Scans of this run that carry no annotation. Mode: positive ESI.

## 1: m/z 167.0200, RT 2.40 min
strong (>30%): 78.9977 86.0186 88.9801 88.9870 96.9622 128.9495 130.0078 148.0430
medium (5-30%): 113.9578 124.9525

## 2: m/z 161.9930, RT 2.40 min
strong (>30%): 79.0526 145.0416 146.1045 148.0413
medium (5-30%): 112.9898 119.0486 120.0470 134.0397 138.9825 144.0432

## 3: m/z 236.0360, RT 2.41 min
strong (>30%): 176.0701
medium (5-30%): 107.0534 166.9588 176.9584 177.0586 177.0744 194.9555 204.0653
weak (<5%): 132.9584 199.0252

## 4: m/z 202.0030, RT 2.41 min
strong (>30%): 188.0724
medium (5-30%): 95.0500 103.9983 116.9965 122.0254 144.0877 160.0599 164.9831 170.0737 184.1000

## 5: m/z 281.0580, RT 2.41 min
strong (>30%): 81.0384 200.8674 202.0530 222.0360 225.0728 239.0220 241.0916
medium (5-30%): 224.0397 237.0323 241.9697

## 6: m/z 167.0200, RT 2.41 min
strong (>30%): 78.9984 86.0177 88.9863 96.9621 128.9498 130.0078
medium (5-30%): 123.0508 148.0437 150.0635 160.9924

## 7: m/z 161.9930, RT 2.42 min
strong (>30%): 120.0448 143.0289 144.0454
medium (5-30%): 81.0670 93.0515 120.0592 135.0957 145.0378 147.0733 148.0798

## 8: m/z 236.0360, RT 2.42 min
strong (>30%): 176.0714 194.9519
medium (5-30%): 128.0037 148.0769 177.0540 177.0679 194.9669 195.0233 195.9254 196.0013

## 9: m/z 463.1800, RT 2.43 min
strong (>30%): 244.0760 315.1126 316.1340 333.1244 374.1407 445.1770
medium (5-30%): 203.0611 275.1203 375.1430 427.1652

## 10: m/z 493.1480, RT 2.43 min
strong (>30%): 202.1081 256.0286 345.0771 457.1272
medium (5-30%): 226.0135 257.0319 258.0296 274.0398 363.0877 475.1288

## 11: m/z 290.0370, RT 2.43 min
strong (>30%): 160.0206 178.0283 204.9497 232.0749 244.0777 254.0599 272.0702
medium (5-30%): 222.9619 226.0665 262.0897

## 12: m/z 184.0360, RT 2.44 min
strong (>30%): 97.9687 124.0774 141.9590
medium (5-30%): 95.0469 100.9576 113.9656 124.0659 142.1189 143.9303 166.0867

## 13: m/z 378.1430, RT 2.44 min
strong (>30%): 204.9541 244.0755 250.0686 255.0274 273.9579 297.0149 299.1842 301.0569 340.2096 360.0345

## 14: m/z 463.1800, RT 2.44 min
strong (>30%): 315.1161 333.1257 374.1372 463.1762
medium (5-30%): 203.0609 244.0730 263.9544 378.4521 388.8463 418.1072

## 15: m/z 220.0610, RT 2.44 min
strong (>30%): 97.9695 141.9599
medium (5-30%): 113.9664 147.9995 181.0087 181.0504 199.0592 201.0394 202.0722 202.1085

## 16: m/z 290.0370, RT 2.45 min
strong (>30%): 160.9572 204.9505 222.9631 233.9014
medium (5-30%): 160.0205 161.9210 188.9106 206.9168 211.0630 232.0827

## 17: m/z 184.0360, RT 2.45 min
strong (>30%): 97.9691
medium (5-30%): 62.0584 100.9547 100.9623 102.9525 124.0761 141.9560 141.9820 143.0292 145.0114

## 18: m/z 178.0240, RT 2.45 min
strong (>30%): 96.9611 98.9620 137.9911
medium (5-30%): 79.0023 89.0152 95.9721 109.9698 128.9562 135.0907 139.9862

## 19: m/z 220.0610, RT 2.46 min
strong (>30%): 97.9698 141.9542
medium (5-30%): 91.0577 100.9339 113.9629 128.9506 178.0105 183.0247 204.0611 204.9457

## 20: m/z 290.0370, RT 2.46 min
strong (>30%): 160.9627 188.9087 204.9507 222.9628 250.9570 272.0979
medium (5-30%): 161.9167 206.9127 213.0814 271.0833

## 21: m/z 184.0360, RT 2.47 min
strong (>30%): 97.9695
medium (5-30%): 62.0598 100.9359 100.9574 101.9586 141.9599 141.9848 142.9937 143.0267 146.0037

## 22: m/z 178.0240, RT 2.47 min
strong (>30%): 96.9614 98.9615 139.9890
medium (5-30%): 99.0367 108.0534 109.9774 137.9895 141.0104 160.0477 163.0709

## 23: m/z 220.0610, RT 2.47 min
strong (>30%): 97.9697 141.9601
medium (5-30%): 141.0153 179.9345 181.0087 181.0889 183.0235 201.0473 201.0709 204.9460

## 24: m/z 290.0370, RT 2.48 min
strong (>30%): 160.9603 188.9081 204.9528 222.9648 271.0830
medium (5-30%): 161.9202 189.9108 206.9126 233.9039 250.9547

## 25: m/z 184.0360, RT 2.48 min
strong (>30%): 97.9695 143.0297
medium (5-30%): 62.0592 98.9733 100.9349 113.9643 126.0893 141.9601 145.0116 145.1620

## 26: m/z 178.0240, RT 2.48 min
strong (>30%): 96.9574 96.9680 98.9629 136.0577 137.9892 139.9877
medium (5-30%): 94.9661 95.9741 116.9737 161.0351

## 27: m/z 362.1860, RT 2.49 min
strong (>30%): 102.0927 123.1175
medium (5-30%): 81.0755 279.9810 283.1323
weak (<5%): 84.0832 128.1082 204.0074

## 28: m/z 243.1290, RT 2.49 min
strong (>30%): 102.0919 123.1180 184.0229 184.1765 193.1401 202.1086 229.0755
medium (5-30%): 159.0291 183.0230 228.0290

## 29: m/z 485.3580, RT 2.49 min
strong (>30%): 485.3604
medium (5-30%): 102.0935 184.1719 302.1963 333.9587 376.9615 385.2702 438.2775 440.9483 450.4512

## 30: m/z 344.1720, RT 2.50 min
strong (>30%): 84.0790 102.0934 228.0564 241.9609 246.1294 246.1408 298.1015
medium (5-30%): 101.0277 215.9880 228.0449

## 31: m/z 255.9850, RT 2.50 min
strong (>30%): 133.0022 156.9111 168.9523 177.0511 197.0006 197.0431 200.0194 201.0083 216.0590 240.0834

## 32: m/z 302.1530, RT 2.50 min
strong (>30%): 102.0925 123.1179
medium (5-30%): 81.0710 124.1212 128.1081 184.1709
weak (<5%): 84.0818 103.0954

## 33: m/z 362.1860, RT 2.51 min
strong (>30%): 102.0933 246.9565 317.1215
medium (5-30%): 123.1239 165.0657 184.1692 201.0340 247.9301 270.0004 346.0260

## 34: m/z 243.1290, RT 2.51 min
strong (>30%): 102.0959 139.9683 142.9905 157.0460 173.0902 183.0179 183.0323 201.0320 227.0079 229.0292

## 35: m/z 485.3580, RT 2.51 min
strong (>30%): 184.1739 485.3551
medium (5-30%): 226.1355 248.0180 302.2043 326.1046 383.4530 384.4350 439.2967 466.2374

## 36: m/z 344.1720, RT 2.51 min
strong (>30%): 95.0806 102.0899 189.0189 202.0997 218.0961 228.0974 243.9611 305.0293 305.0893 328.1975

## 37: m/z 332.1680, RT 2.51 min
strong (>30%): 201.0340 215.0488 317.0132
medium (5-30%): 130.9877 198.0416 201.0168 220.0381 315.0659 317.0302 317.9801

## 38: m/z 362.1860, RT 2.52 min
strong (>30%): 102.0909 128.1098 130.9784 189.0187 201.0377 215.0508 217.9797 317.1217 323.0768 344.1665

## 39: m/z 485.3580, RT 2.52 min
strong (>30%): 325.0955 485.3604
medium (5-30%): 193.0415 196.9883 219.8956 226.0817 251.0028 278.9998 344.1608 466.1169

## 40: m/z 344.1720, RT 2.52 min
strong (>30%): 102.0904 131.0262 170.9872 173.0515 189.0314 229.0641 244.1261 272.9973 273.0609 305.0870

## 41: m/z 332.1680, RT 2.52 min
strong (>30%): 161.0381 189.0347 215.0505
medium (5-30%): 102.0896 123.1201 161.0461 197.0145 260.0438 274.9500 315.0676

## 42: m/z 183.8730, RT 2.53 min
strong (>30%): 97.9706 100.9585 141.9573 144.0434
medium (5-30%): 113.9661 142.0422 142.9367 142.9899 143.0228 144.0519

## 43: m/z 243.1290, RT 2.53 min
strong (>30%): 102.0929 206.0390
medium (5-30%): 123.1082 123.1206 129.1075 159.0113 201.0364 204.0217 227.0764 243.1301

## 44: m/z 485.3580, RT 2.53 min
strong (>30%): 393.0677 439.0724 485.3600
medium (5-30%): 394.0701 411.0775 440.0748
weak (<5%): 102.0920 412.0790

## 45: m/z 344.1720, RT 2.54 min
strong (>30%): 189.9960 215.9742 217.9901 218.9969 220.0050 263.9911 302.9834
medium (5-30%): 261.9740 262.9911 264.0024

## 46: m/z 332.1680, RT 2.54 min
strong (>30%): 246.0056 246.0172 250.0318
medium (5-30%): 169.0101 189.0394 206.0447 233.0012 247.0028 263.0162 288.0561

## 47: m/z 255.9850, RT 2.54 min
strong (>30%): 127.0401 133.0030 134.9961 171.0646 197.0005 199.0132 216.0255 216.9821
medium (5-30%): 173.9826 201.0232

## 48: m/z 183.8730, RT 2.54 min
strong (>30%): 97.9706 144.0438
medium (5-30%): 56.9407 100.9588 116.0515 143.0295 143.9289 145.0391 145.0511 161.0443

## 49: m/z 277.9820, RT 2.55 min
strong (>30%): 201.0472
medium (5-30%): 153.0080 195.9986 202.0493 221.0142 240.0444 241.0303
weak (<5%): 194.9985 240.0175 262.0559

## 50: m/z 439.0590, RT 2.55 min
strong (>30%): 393.0668 394.0685
medium (5-30%): 238.0117 250.0342 349.0802 365.0741 382.0567 411.0731 415.1625 421.0648

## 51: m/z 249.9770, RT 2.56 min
strong (>30%): 162.0619 182.9950 206.0391 212.0473 213.0313 222.9628
medium (5-30%): 136.0655 151.0339 204.9512 210.9292

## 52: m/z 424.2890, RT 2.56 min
strong (>30%): 102.0918 123.1187 302.1947
medium (5-30%): 81.0687 340.9436 345.0283 366.0885 383.2021 386.0473 406.9652

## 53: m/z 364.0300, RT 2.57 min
strong (>30%): 228.0492 307.0412 317.0480 319.0948 321.0590 324.1092 326.0799 346.0499 347.0579 349.0467

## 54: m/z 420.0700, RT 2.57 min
strong (>30%): 102.0928 379.0683
medium (5-30%): 123.1196 180.0927 194.9975 253.1379 287.9857 302.1902 335.9169 352.0476

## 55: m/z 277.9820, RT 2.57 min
strong (>30%): 201.0461 241.0343
medium (5-30%): 155.0280 194.9955 196.0046 197.0390 202.0508 202.0661 238.0316 262.0522

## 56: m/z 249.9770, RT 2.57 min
strong (>30%): 127.0340 169.0479 211.0558 212.0479 213.0254 213.0369
medium (5-30%): 136.0632 169.0334 210.0316 212.9922

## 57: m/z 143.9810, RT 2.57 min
strong (>30%): 102.0126
medium (5-30%): 60.9889
weak (<5%): 104.0169

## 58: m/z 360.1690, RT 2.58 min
strong (>30%): 102.0915 260.1139 320.0700 321.0504 322.0490 326.0057 342.1002 343.9977 344.0240
medium (5-30%): 228.0463

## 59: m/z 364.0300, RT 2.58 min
strong (>30%): 228.0449 324.1034
medium (5-30%): 184.0656 240.0488 318.0563 321.0533 325.1021 326.0794 347.0812 349.0497

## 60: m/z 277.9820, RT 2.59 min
strong (>30%): 201.0473 241.0277
medium (5-30%): 194.9995 197.0418 202.0498 208.0218 218.0046 218.9961 236.0156 239.0920

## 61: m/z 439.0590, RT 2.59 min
strong (>30%): 188.0333 208.0203 228.0470 324.0264 351.1338 353.9630 355.0831 377.0735 399.0783 423.2655

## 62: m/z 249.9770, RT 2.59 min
strong (>30%): 208.0182 213.0348
medium (5-30%): 136.0635 163.9737 167.0276 169.0434 190.0079 216.0274 218.0023 234.0320

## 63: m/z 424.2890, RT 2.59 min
strong (>30%): 102.0916 123.1162 302.1993 380.1393
medium (5-30%): 84.0831 128.1070 228.0504 256.0369 299.1111 383.1639

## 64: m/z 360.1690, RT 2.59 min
strong (>30%): 90.9996 169.0143 173.0383 234.0325 250.0343 260.1200 282.0756 300.0762 313.9964 326.0009

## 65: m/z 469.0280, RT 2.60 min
strong (>30%): 216.9785 238.0300 260.9754 261.9724 280.0373 424.1660 425.1679
medium (5-30%): 113.0196 261.9847 320.0281

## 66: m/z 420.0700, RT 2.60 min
strong (>30%): 102.0936 230.0955 234.0375 236.0013 315.0746 340.1323 360.0166 375.1389 377.0760
medium (5-30%): 360.0631

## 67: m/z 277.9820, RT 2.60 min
strong (>30%): 201.0458 218.0036 236.0152
medium (5-30%): 174.0149 202.0523 216.0299 219.0030 237.0708 264.0100
weak (<5%): 232.0229

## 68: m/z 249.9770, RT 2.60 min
strong (>30%): 190.0107 208.0181
medium (5-30%): 180.0258 191.0118 209.0216 209.0433 216.0240 218.0051 234.0336 236.0117

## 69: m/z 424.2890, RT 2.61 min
strong (>30%): 102.0917 283.0946 302.1971 323.1541 379.1261 380.1468 409.1980
medium (5-30%): 303.1992 365.1459 379.1582

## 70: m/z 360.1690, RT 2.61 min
strong (>30%): 102.0933 234.0385 245.0328 279.0670 282.0732 283.0755 297.0875 300.0854 319.0365 342.1212

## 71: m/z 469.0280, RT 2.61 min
strong (>30%): 426.1227
medium (5-30%): 270.9917 284.1824 379.2503 383.0904 386.1163 386.1947 409.2552 427.1191 427.2602

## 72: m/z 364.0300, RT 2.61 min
strong (>30%): 285.0122
medium (5-30%): 279.0699 283.0082 284.9958 286.0128 324.0330 325.0969 325.1340 338.0680 349.0997

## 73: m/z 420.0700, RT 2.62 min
strong (>30%): 195.1101 207.0188 211.0154 224.0618 230.0368 283.0876 283.2422 350.0016 379.1428 405.1507

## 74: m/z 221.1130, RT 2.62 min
strong (>30%): 97.9692 102.0924 123.1175 183.0228
medium (5-30%): 81.0690 124.1180 139.0347 140.1427 141.9599 142.9083

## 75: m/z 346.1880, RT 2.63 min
strong (>30%): 102.0914 123.1153 267.0817 329.0826
medium (5-30%): 184.1678 220.0205 238.0287 261.0076 267.0400 309.0903

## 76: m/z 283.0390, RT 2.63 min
strong (>30%): 138.9852 199.0210 221.0703
medium (5-30%): 152.0683 156.9965 223.9979 241.0734 243.0786 267.0818 268.9902

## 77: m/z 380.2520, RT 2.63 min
strong (>30%): 140.1470 283.0846 365.1209 365.1422
medium (5-30%): 299.1821 325.2206 340.0368 340.2448 340.9423 341.0969

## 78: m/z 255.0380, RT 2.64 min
strong (>30%): 199.0190 217.0307
medium (5-30%): 123.1149 125.0203 155.0278 163.1310 168.9579 171.0248 173.0439 210.1148

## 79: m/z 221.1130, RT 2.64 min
strong (>30%): 97.9698 102.0926 123.1188 141.9589 183.0243
medium (5-30%): 58.0647 140.1424 142.9061 183.9321 184.0642

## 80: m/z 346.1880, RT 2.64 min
strong (>30%): 170.1206 261.0144 267.0823 281.0479 305.0054 327.1227
medium (5-30%): 102.0931 134.1173 288.9544 327.9980

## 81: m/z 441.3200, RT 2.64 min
strong (>30%): 166.0637 179.0328 198.1041 278.1256 373.1285 391.1308 401.0981 405.1465 423.1494 423.1719

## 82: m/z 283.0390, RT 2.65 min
strong (>30%): 138.9861 165.0084 172.9941 180.0118 225.0740 226.0818 241.0246 242.0528 243.0787 244.0778

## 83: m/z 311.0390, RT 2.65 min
strong (>30%): 97.9678 159.0335 225.0330 226.0622 241.8876 271.0402 273.0091 292.0735 292.1109 296.0811

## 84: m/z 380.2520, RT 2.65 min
strong (>30%): 205.9810 234.0614 246.9989 254.8065 299.0948 299.1821 340.1993 340.2412 341.0875 342.1956

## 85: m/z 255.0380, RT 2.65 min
strong (>30%): 189.0352 212.9974 217.0316
medium (5-30%): 169.0031 169.0477 173.0433 199.0042 199.0250 213.0350 235.1041

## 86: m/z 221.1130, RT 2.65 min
strong (>30%): 97.9692 141.9596 142.9087 183.0251 183.9340
medium (5-30%): 102.0938 113.9636 123.1177 165.9227 179.0706

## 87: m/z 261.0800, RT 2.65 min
strong (>30%): 133.0050 160.9613 204.9507 222.9610
medium (5-30%): 178.9698 180.9606 198.0538 198.9683 220.0135 243.1189

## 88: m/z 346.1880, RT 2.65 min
strong (>30%): 81.0701 102.0920 123.1166 172.8652 220.9922 239.0875 289.0974 305.0248 305.1032 309.0074

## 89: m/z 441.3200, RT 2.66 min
strong (>30%): 166.0690 179.0457 257.0787 285.1245 302.1972 405.1530 406.1538 409.0425 423.1638 441.3206

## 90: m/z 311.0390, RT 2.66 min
strong (>30%): 251.0482
medium (5-30%): 170.0601 185.0029 209.0411 252.0497 253.0320 253.8813 268.0767 269.0404 270.0919

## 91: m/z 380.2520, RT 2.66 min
strong (>30%): 337.0879 337.9745 338.9713
medium (5-30%): 224.0647 225.0333 246.0239 286.1038 299.1824 325.0724 365.0706

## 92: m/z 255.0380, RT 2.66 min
strong (>30%): 169.0070 212.9980
medium (5-30%): 171.0235 189.0355 195.0210 199.0182 213.0345 214.0009 217.0300

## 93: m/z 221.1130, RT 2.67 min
strong (>30%): 97.9695 141.9581 142.9062 183.0232 183.9348
medium (5-30%): 137.9632 160.9187 165.0554 165.9218 201.0368

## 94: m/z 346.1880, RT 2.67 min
strong (>30%): 308.0183 309.0180
medium (5-30%): 189.0369 203.0154 230.1213 243.0913 285.0873 300.9745 304.1042 304.1273

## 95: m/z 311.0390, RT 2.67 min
strong (>30%): 185.0007 206.0155 251.0497
medium (5-30%): 207.9931 223.0189 252.0470 253.0264 268.0808 295.0720 295.1106

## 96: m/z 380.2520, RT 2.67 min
strong (>30%): 337.9730 338.9742
medium (5-30%): 141.0546 196.9558 216.0916 286.0958 340.2294 341.0900 341.2029 361.1289

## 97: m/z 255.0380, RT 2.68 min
strong (>30%): 169.0083 212.9980
medium (5-30%): 101.0610 158.1196 185.0028 213.0373 214.0006 217.0280
weak (<5%): 189.0370 241.0313

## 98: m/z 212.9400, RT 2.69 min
strong (>30%): 131.9330 154.9923 171.0266 172.0290
medium (5-30%): 90.9017 110.9995 143.0298 171.0153 171.0578 173.0360

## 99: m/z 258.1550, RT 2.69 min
strong (>30%): 171.0245 189.0334 199.0155 217.0285
medium (5-30%): 133.0026 155.0159 158.1136 171.0153 173.0422 219.0562

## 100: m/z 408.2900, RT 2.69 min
strong (>30%): 327.2104 368.2377
medium (5-30%): 239.2443 265.0881 275.0774 308.0356 327.2378 347.9522 366.1047 369.2253

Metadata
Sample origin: Lecanicillium psalliotae
Instrument: Xevo TQ MS
Medium: white rice
Strain: H35
Data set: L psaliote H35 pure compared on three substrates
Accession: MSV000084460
